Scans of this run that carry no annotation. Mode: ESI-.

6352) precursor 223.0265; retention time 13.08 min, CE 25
154.9942,2 179.1060,1 223.0264,100

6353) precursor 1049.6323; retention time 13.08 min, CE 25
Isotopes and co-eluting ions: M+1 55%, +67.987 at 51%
112.9839,100 180.9713,10 248.9595,9 263.8616,3 272.8810,3 406.8284,4

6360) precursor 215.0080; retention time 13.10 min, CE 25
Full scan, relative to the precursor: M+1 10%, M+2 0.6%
214.9584,1 215.0079,100

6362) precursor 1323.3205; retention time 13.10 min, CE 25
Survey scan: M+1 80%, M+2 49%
91.0203,52 92.9996,11 112.9840,5 149.0077,39 150.0087,4 165.0390,100 166.0394,12 223.0265,88 224.0266,18 225.0238,2 239.0574,18 240.0579,3 297.0453,7

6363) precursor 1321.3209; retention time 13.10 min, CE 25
91.0204,38 92.9994,10 110.9297,5 149.0081,29 165.0389,100 223.0266,84 239.0579,22 297.0445,8 380.0626,4 1174.1311,5

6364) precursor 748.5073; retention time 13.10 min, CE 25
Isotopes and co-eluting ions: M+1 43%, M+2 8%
126.9032,100 301.5490,2

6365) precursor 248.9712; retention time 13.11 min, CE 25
112.9838,92 136.9082,2 180.9104,7 248.9714,100

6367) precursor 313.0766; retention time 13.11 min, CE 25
75.0070,21 91.0204,100 92.9996,13 137.8340,3 174.9548,3 176.8991,8 193.9313,3 244.8864,8 255.2311,11 269.2093,5 285.2058,3 297.0456,7

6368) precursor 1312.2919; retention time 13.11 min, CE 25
102.9547,45 110.9330,50 138.9820,45 161.8943,53 168.0302,41 227.2459,56 227.2669,100 267.1150,46 306.6907,47 372.0049,50 375.9769,44 465.2641,46 759.8212,68 1063.4608,51 1287.2504,48

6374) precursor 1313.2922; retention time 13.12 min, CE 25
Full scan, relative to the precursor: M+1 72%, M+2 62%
102.9548,100 112.9843,80 633.2330,87 887.8839,88 1026.4081,94 1298.3241,88

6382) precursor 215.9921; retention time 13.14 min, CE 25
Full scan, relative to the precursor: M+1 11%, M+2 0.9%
144.0071,2 215.9913,100

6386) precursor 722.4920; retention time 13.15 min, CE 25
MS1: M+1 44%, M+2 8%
126.9032,100

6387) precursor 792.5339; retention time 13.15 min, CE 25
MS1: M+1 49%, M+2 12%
126.9032,100

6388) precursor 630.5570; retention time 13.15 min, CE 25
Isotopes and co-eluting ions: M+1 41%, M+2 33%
122.5515,46 153.6154,50 246.4700,54 258.4826,47 274.6256,50 301.5366,100 474.9277,58

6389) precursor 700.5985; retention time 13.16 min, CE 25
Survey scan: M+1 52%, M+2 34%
423.0060,27 468.8093,25 700.5961,100

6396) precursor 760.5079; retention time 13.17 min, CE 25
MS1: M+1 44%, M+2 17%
126.9031,100

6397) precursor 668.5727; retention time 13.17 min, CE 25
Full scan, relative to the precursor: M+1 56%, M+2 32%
114.0353,41 116.7023,36 177.6808,37 301.5332,100

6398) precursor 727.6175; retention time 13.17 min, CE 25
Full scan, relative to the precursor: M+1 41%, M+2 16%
112.9832,57 226.8776,96 226.9042,100 393.2061,50 426.3070,54 722.2215,58

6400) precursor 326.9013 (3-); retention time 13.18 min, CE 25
94.8959,5 102.9469,22 144.8900,5 146.9366,98 185.1025,5 190.9259,100 227.3916,7 227.4139,8 244.8781,5 258.9181,6 287.9019,5 301.5411,9 673.5609,5

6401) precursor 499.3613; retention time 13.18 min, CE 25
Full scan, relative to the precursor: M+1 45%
97.0641,13 125.0954,99 134.1073,11 158.9771,34 168.0407,12 174.9533,14 187.0961,63 190.0651,10 226.9646,31 243.1218,45 255.2309,100 261.1320,52 294.8842,40 499.3625,53

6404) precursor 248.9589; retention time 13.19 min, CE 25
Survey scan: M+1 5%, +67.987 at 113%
112.9839,100 180.9109,8

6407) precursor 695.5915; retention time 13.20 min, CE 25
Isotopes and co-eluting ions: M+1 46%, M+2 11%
83.0068,72 161.0132,57 254.8352,65 255.2329,100 429.0493,68 429.1154,71

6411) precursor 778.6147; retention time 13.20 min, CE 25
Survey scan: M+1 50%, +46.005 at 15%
112.9837,100 122.0105,3 126.9033,4 138.9243,3 206.2186,3 255.2319,9 757.1191,4

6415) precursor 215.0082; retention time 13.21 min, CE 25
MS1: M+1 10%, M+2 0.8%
215.0079,100 215.0470,1 215.0569,1

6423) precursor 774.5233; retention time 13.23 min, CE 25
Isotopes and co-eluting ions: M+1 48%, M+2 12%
126.9032,100 224.1440,2 327.6981,2 381.8488,2 546.6110,2 645.3065,2 748.8979,2

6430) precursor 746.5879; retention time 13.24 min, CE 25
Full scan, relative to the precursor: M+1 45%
80.9150,3 81.9931,3 112.9838,100 124.8469,3 126.9031,19 202.7979,2 222.9937,3 298.1086,3 333.4123,2 335.7050,2 576.9537,3 599.1175,3 700.4734,4

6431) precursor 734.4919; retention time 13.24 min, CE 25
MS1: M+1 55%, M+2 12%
126.9032,100

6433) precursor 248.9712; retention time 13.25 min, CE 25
112.9838,100 180.9111,8 248.9713,93

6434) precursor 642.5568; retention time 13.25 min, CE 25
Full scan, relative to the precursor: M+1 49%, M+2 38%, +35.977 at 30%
91.5682,78 127.8755,76 161.2489,82 177.6028,78 193.7826,67 213.4044,82 229.7618,100

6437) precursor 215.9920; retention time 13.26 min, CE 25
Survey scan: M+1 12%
144.0071,2 215.9915,100

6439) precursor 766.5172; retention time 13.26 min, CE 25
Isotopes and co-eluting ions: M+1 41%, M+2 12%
126.9032,100 303.2306,4

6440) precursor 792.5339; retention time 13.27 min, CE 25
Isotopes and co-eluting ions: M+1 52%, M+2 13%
126.9032,100

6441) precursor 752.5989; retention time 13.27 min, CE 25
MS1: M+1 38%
112.9838,100 144.8960,4 213.8279,4 227.8166,12 251.7275,4

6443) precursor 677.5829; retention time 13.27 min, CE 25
87.6509,81 90.2813,68 94.4228,64 106.4730,73 214.3590,70 229.5258,100 415.4940,78 500.1334,76

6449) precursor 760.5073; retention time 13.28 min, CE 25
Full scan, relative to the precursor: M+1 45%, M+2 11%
126.9032,100

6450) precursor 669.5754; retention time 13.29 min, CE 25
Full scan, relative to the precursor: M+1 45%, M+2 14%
98.2680,41 153.6812,32 202.2663,28 301.5533,100 318.7231,30

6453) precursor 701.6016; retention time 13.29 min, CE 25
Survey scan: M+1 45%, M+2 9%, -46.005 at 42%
98.2693,48 116.1962,45 136.0685,48 164.4964,50 301.5551,100 378.3106,51

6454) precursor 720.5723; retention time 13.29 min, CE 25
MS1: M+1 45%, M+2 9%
80.9152,5 112.9838,100 126.9034,4

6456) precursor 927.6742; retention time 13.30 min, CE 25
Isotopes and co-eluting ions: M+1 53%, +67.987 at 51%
112.9838,100 799.6662,17

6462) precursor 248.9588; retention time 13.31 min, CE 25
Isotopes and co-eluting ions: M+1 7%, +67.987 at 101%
112.9838,100 180.9109,7

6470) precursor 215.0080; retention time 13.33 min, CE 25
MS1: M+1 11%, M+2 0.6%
214.9590,1 215.0079,100 215.0563,1

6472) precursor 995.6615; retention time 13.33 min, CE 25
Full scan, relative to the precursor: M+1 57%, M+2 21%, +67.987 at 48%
112.9838,100 180.9711,8 304.2553,2 799.6644,19 922.9899,2

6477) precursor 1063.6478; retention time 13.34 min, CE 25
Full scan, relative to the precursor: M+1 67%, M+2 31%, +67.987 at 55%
112.9838,100 180.9709,11 245.2526,2 248.9581,7 265.1451,11 281.1233,2 527.4365,3 697.0979,3

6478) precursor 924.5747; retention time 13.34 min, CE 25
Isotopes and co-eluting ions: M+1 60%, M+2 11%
126.9032,100

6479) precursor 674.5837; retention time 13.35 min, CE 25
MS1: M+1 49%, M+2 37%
98.9134,56 110.9284,54 499.9849,69 674.5795,100

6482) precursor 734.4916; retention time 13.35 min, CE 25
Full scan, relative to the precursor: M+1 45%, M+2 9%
126.9031,100

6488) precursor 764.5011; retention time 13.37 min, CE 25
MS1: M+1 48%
126.9032,100 303.2290,4 628.5154,4 640.4159,2 698.0397,2

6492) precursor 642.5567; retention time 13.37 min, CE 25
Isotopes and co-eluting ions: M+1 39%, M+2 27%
107.5684,100 128.1256,88 297.3383,98 603.4701,100

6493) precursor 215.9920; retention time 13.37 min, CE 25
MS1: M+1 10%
144.0074,2 215.9918,100

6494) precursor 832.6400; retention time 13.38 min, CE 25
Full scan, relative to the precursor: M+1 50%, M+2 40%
105.0483,5 255.0159,6 281.2463,19 283.2631,7 406.4904,7 634.6016,17 771.6222,11 772.6403,46 796.6647,26 832.6404,100

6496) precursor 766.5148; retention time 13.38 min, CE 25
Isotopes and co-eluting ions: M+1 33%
126.9032,100 283.2626,9 303.2309,23 585.8650,2

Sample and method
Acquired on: Thermo Q Exactive Plus Orbitrap
Sample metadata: method: negative mode, reversed phase C18; run type: pooled QC; chromatography: Reversed phase; ACQUITY UPLC CSH C18 (100 x 2.1mm,1.7um); material: Liver
Study: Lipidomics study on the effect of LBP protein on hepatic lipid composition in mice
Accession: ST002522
